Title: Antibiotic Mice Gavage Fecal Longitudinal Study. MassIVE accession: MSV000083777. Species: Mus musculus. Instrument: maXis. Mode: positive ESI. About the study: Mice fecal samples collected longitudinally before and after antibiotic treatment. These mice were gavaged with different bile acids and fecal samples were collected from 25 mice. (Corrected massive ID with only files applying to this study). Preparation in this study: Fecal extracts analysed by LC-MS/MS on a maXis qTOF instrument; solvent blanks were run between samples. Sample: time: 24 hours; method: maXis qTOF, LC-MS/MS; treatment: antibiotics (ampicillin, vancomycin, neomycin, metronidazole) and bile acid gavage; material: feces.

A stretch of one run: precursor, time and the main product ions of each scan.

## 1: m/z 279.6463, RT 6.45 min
64.043 6
85.069 6
86.096 9
104.109 19
112.991 13
121.103 6
124.999 12
131.003 10
136.935 9
147.109 6
162.948 13
163.018 12
172.954 10
181.024 6
184.072 100
192.956 12
198.966 17
210.964 10
216.978 36
219.183 6
228.978 20
234.963 6

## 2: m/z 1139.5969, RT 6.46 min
104.107 11
184.072 5
279.224 2
502.326 4
503.338 2
520.229 2
520.340 100
521.343 29
522.342 6
542.272 3
542.325 8
543.327 5
642.241 3
1139.614 4

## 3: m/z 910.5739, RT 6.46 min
86.097 2
88.018 2
104.107 20
184.074 3
408.297 2
483.256 22
484.262 6
520.292 2
520.337 4
531.352 2
542.219 2
542.322 100
543.261 2
543.325 24
544.334 5
826.448 2

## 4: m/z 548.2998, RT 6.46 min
104.107 37
105.109 16
130.080 6
148.062 6
162.133 5
178.053 6
184.072 100
185.076 8
186.071 10
201.127 6
255.134 7
314.022 5
369.289 6
385.261 6
444.276 6
486.263 9
487.270 6
502.328 23
520.344 22
521.339 20
522.237 6
534.379 6

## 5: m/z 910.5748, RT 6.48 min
86.085 6
104.108 27
157.105 6
227.147 4
337.236 5
357.212 6
405.181 5
477.081 4
483.199 6
483.253 24
520.340 10
521.349 7
542.221 5
542.319 100
543.325 27
544.345 4
566.327 5

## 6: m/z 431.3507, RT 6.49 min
95.091 4
99.083 3
105.075 4
119.089 3
121.101 3
123.079 15
134.976 3
135.044 4
148.117 3
149.091 3
151.074 100
152.076 18
153.078 6
165.095 4
191.067 3
205.119 5
216.053 3
225.159 3
230.135 3
232.981 3
341.113 3
417.132 3

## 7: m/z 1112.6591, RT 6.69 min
104.089 2
104.106 10
105.110 2
147.043 1
184.072 3
372.196 1
459.245 2
478.331 2
496.211 1
496.339 100
497.290 3
497.341 21
498.301 2
498.346 5
499.354 2
518.319 12
519.322 2
520.330 3
618.249 1

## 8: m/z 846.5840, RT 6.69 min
86.099 3
104.107 30
123.077 3
130.066 2
147.109 2
297.102 2
459.187 2
459.244 17
460.251 6
462.257 2
496.345 4
516.266 4
518.319 100
519.323 21
520.327 5

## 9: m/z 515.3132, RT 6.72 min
86.098 8
95.085 2
104.107 56
105.108 3
115.075 2
120.077 2
123.118 2
146.981 15
155.140 1
222.192 1
245.226 2
254.244 2
297.186 2
313.225 2
313.273 8
335.249 2
337.264 2
415.223 3
445.263 2
459.180 5
459.245 100
460.258 5

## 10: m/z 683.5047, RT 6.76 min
101.073 2
125.105 2
130.086 2
133.092 2
139.072 2
154.097 2
175.161 2
196.137 2
203.084 2
245.196 2
281.239 2
291.173 2
311.081 2
343.199 2
351.244 2
362.145 2
392.239 2
393.222 2
393.253 2
456.020 2
681.499 2
683.509 100

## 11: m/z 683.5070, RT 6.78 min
152.049 2
185.127 1
191.064 1
193.108 1
211.104 1
230.091 1
260.162 2
279.231 2
291.194 1
299.001 2
300.014 1
309.193 2
331.984 2
332.141 1
345.104 1
425.786 1
457.272 1
583.407 1
683.506 100

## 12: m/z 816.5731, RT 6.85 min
86.098 2
104.106 34
105.112 1
125.091 2
146.982 2
150.131 2
184.074 1
191.110 1
220.080 2
223.134 1
339.303 1
388.143 2
436.178 2
443.223 2
485.264 24
486.270 9
519.345 2
544.176 1
544.336 100
545.252 2
545.340 21
546.342 6

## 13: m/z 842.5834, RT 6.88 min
86.097 4
104.107 80
151.059 3
162.082 2
199.177 3
202.089 3
293.175 3
485.262 48
486.268 15
487.268 3
488.293 3
522.344 3
544.240 5
544.333 100
545.336 39
546.261 3
546.344 12
548.330 2

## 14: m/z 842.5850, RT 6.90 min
104.106 22
146.984 4
147.991 5
186.142 4
319.183 5
368.105 5
485.261 48
486.202 4
486.272 7
510.152 5
540.146 5
544.340 100
545.342 40
546.346 10
602.243 5

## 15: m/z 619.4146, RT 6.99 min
151.072 16
165.088 10
166.090 8
187.152 10
192.104 8
292.922 8
318.205 11
331.950 25
333.937 9
353.957 18
393.974 27
395.965 8
413.978 11
415.970 31
455.988 13
475.992 19
477.988 38
478.983 10
540.005 100
541.003 12
558.015 34
619.418 9

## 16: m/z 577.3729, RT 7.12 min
97.100 8
111.115 8
137.059 100
138.065 7
141.021 8
149.121 7
151.070 14
161.058 33
161.129 8
162.061 7
163.075 13
175.069 8
177.091 94
178.098 10
191.104 19
201.086 12
202.062 8
203.071 49
233.075 14
279.089 15
385.354 15
466.340 18

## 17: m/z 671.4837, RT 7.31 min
151.080 4
151.110 2
160.124 2
161.056 3
175.078 3
191.112 3
203.107 2
223.159 2
286.185 2
295.232 2
317.235 3
319.165 2
319.222 100
320.226 20
320.917 2
321.228 2
350.247 2
375.249 39
376.251 8
493.337 2
529.159 2

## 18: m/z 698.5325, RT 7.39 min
125.062 2
126.025 2
149.091 2
171.108 1
173.134 2
184.074 1
184.990 2
343.169 2
345.117 2
345.173 1
346.166 2
346.191 2
346.270 100
347.219 17
347.274 24
348.224 3
348.273 2
349.236 7
375.249 21
376.249 6
379.280 2
639.407 1

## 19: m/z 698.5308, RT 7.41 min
135.113 3
159.097 4
175.133 3
219.151 3
305.216 3
306.280 5
346.271 100
347.215 28
347.275 16
348.225 6
349.228 6
375.249 33
376.254 5
387.295 3
438.288 3
506.187 3
554.422 4
555.426 5
560.403 3

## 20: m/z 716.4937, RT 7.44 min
135.078 6
135.120 7
184.074 6
306.279 100
307.281 25
308.287 12
363.261 9
375.245 15
487.287 5
633.442 5
714.429 6

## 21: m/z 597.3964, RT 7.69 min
107.088 7
109.030 7
109.101 8
123.045 100
147.044 18
148.048 12
159.078 7
189.058 8
219.068 10
291.240 7
305.240 8
311.216 14
389.308 13
403.350 26
404.357 15
405.360 11
419.343 13
421.370 14
425.343 8
450.209 8
465.305 8
595.466 17

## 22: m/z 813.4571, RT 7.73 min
94.074 4
175.150 5
197.079 4
264.235 9
308.235 4
337.270 33
338.281 4
375.242 6
377.267 100
378.264 20
379.272 6
387.157 11
413.174 9
441.149 6
443.147 8
443.190 8
444.159 5
445.178 8
461.284 5
463.322 4
478.219 4
525.274 4

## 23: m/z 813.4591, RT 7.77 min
177.108 9
180.105 6
184.072 7
217.028 7
245.232 10
271.222 6
302.070 6
337.268 16
342.129 6
375.239 6
377.175 6
377.222 14
377.264 100
378.266 8
379.279 8
411.209 8
413.172 18
421.173 7
443.189 14
451.299 6
457.323 7
463.171 8

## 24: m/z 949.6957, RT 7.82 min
81.070 5
93.060 6
135.114 13
141.016 14
161.124 8
189.166 7
193.190 6
203.175 13
245.227 10
247.247 6
263.234 41
264.239 8
285.255 7
325.294 6
337.253 7
339.280 6
377.273 5
383.363 100
384.370 24
385.378 9
401.373 10
402.375 6

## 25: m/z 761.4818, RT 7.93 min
86.096 3
116.069 3
134.091 3
167.110 3
182.895 2
184.073 11
222.129 2
259.122 3
259.215 2
335.252 2
342.126 2
377.278 5
385.174 2
431.241 3
664.428 6
717.438 3
761.478 100

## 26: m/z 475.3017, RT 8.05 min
89.041 6
117.032 10
145.028 61
149.059 6
150.062 5
157.099 6
168.103 7
177.053 100
178.057 10
219.140 5
271.233 6
442.212 5

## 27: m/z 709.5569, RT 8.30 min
99.025 5
111.084 6
121.098 10
141.128 5
149.130 9
184.083 9
184.152 5
247.235 16
261.252 7
265.251 29
306.272 9
339.293 15
349.264 5
351.254 6
353.225 10
353.267 37
354.271 14
357.291 8
379.281 100
379.330 6
380.293 13
574.325 6

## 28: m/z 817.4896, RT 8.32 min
114.057 4
184.068 5
189.157 4
349.177 5
365.170 6
377.258 7
379.279 100
380.279 27
387.165 6
389.173 23
390.175 12
415.189 23
416.185 10
431.189 5
433.175 5
444.193 5
445.209 17
446.207 10
447.177 4
463.183 5
464.310 6
465.308 8

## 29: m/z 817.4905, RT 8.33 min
89.063 7
171.100 5
191.129 6
265.259 11
279.229 5
333.076 5
339.241 7
345.204 6
379.280 100
380.288 21
381.286 6
387.165 5
405.164 7
415.194 16
431.183 9
433.203 8
443.197 6
445.197 19
446.200 8
463.294 7
463.347 5
465.312 5

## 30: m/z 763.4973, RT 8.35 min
133.087 5
148.095 5
153.101 5
165.049 6
180.097 4
184.072 11
199.176 4
229.170 6
264.139 5
285.219 4
295.080 4
371.257 4
372.189 4
380.275 4
403.270 6
404.285 5
405.306 11
406.316 9
649.453 4
666.436 6
763.493 100

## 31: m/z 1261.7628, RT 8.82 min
144.064 3
186.075 7
204.085 20
215.140 2
366.081 8
366.138 100
367.050 4
367.140 13
479.732 2
572.517 3
573.517 2

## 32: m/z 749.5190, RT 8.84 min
89.062 27
101.062 8
103.076 12
133.084 43
135.116 8
145.120 10
147.099 29
148.106 12
157.120 7
161.120 10
177.110 16
184.071 26
191.126 13
193.145 8
221.123 9
231.132 8
405.222 10
426.234 14
745.505 8
746.514 10
747.528 21
749.517 100

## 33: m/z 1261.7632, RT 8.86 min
183.057 3
186.074 4
204.089 24
366.078 6
366.140 100
367.139 20
368.150 4
481.294 3
572.536 3
907.057 3

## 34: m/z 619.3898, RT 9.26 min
123.999 12
125.991 21
163.111 25
164.119 10
181.122 29
259.161 9
290.928 13
347.979 9
351.965 10
353.952 15
373.965 12
393.969 31
415.975 11
455.948 10
455.993 21
476.002 19
477.987 39
478.996 11
495.998 13
540.004 100
541.011 25
558.017 56

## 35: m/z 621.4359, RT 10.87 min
227.992 92
234.186 97
260.894 94
318.992 97
389.254 100
408.269 97
409.264 89
409.336 98
564.958 92

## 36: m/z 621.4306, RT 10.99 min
117.096 99
157.125 77
175.121 42
176.135 54
196.859 42
197.117 40
226.959 53
233.181 45
254.825 38
255.147 40
258.762 39
258.818 38
302.993 42
330.196 41
368.277 45
380.240 41
389.250 100
390.250 49
505.336 51
523.227 49
561.353 45
618.454 40

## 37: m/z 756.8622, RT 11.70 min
97.064 12
117.089 10
118.101 6
157.124 8
176.133 5
181.990 5
215.176 6
226.068 5
233.173 7
291.209 9
447.327 9
630.970 6
639.449 8
639.495 100
640.495 38
641.504 15
680.459 7
715.882 6

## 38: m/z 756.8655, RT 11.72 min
95.069 6
97.066 5
175.134 8
205.146 6
215.149 7
233.175 16
244.171 8
331.910 5
438.801 5
528.361 6
639.496 100
640.500 50
641.509 12
680.523 5

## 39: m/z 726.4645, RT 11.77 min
216.926 3
299.081 2
607.392 3
664.465 1
685.337 6
685.433 100
686.345 3
686.442 54
687.437 13
688.455 2
704.321 2
704.432 2

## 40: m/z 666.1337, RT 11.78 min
117.090 38
157.107 49
157.126 42
175.132 64
186.123 95
215.142 72
244.165 49
273.180 40
313.193 46
351.226 37
389.246 39
409.265 52
409.760 32
438.290 40
447.289 98
505.337 63
551.330 45
552.328 38
563.382 38
607.394 100
608.396 33
621.417 64

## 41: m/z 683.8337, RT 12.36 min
115.077 34
117.092 50
157.119 25
175.131 49
186.123 100
233.172 45
248.165 25
273.190 26
291.214 27
313.197 21
331.207 25
380.252 20
389.253 43
409.271 21
438.265 19
447.292 53
467.296 30
505.338 47
506.337 31
563.383 38
679.465 24
680.475 21

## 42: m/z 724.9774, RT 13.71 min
137.081 6
227.123 6
230.895 6
243.127 7
246.861 6
286.896 7
410.841 6
524.746 9
622.033 9
681.959 7
683.960 21
685.949 21
701.900 9
701.959 100
702.982 10
703.965 27
711.845 6
711.904 10
711.968 29
712.945 6
713.945 8
724.972 13

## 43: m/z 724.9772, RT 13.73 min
218.869 5
506.295 5
538.767 5
560.999 6
582.017 6
602.019 6
605.786 5
622.020 10
654.884 6
676.871 5
681.978 6
683.946 28
685.953 13
701.892 7
701.960 100
702.959 10
703.957 38
704.978 13
709.788 4
711.958 19
712.958 9
713.964 10
